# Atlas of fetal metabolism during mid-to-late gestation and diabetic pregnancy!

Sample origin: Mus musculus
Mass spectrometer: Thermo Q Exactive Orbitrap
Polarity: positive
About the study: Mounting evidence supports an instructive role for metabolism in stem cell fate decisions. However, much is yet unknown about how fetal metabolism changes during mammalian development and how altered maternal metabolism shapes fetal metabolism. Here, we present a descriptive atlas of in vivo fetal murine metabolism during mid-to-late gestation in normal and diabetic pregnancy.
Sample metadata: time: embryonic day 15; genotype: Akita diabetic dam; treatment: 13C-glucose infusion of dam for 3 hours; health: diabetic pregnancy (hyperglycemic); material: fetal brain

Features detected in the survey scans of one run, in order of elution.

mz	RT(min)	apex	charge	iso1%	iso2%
144.908	18.53	1.6e4	-	-	-
84.912	18.53	1.6e4	-	-	-
224.912	18.53	1.1e4	-	-	-
86.909	18.53	6.6e3	-	-	-
266.865	18.58	1.5e5	-	-	-
328.865	18.58	8.0e4	-	-	-
350.847	18.58	5.5e4	-	-	-
306.857	18.58	5.1e4	-	-	-
390.865	18.58	1.8e4	-	-	-
268.863	18.58	1.7e4	-	-	-
272.032	18.58	1.6e4	-	-	-
222.917	18.58	1.3e4	-	-	-
202.892	18.64	5.6e4	-	-	-
306.883	18.64	4.8e4	-	-	-
590.777	18.64	4.3e4	-	-	-
366.821	18.64	4.0e4	-	-	-
322.831	18.64	3.6e4	-	-	-
428.821	18.64	3.1e4	-	-	-
612.759	18.64	2.5e4	-	-	-
156.945	18.64	2.2e4	-	-	-
213.094	18.64	2.0e4	-	-	-
490.821	18.64	1.7e4	-	-	-
528.777	18.64	1.6e4	-	-	-
404.777	18.64	1.4e4	-	-	-
690.732	18.64	1.4e4	-	-	-
144.921	18.64	1.1e4	-	-	-
244.925	18.64	8.6e3	-	-	-
228.006	18.64	8.4e3	-	-	-
282.839	18.70	1.6e5	-	-	-
344.839	18.70	8.2e4	-	-	-
382.795	18.70	4.5e4	-	-	-
244.883	18.70	4.3e4	-	-	-
284.837	18.70	3.6e4	-	-	-
628.733	18.70	3.1e4	-	-	-
406.839	18.70	2.7e4	-	-	-
160.848	18.70	2.6e4	-	-	-
728.689	18.70	2.0e4	-	-	-
646.706	18.70	1.7e4	-	-	-
828.644	18.70	1.5e4	-	-	-
928.600	18.70	1.3e4	-	-	-
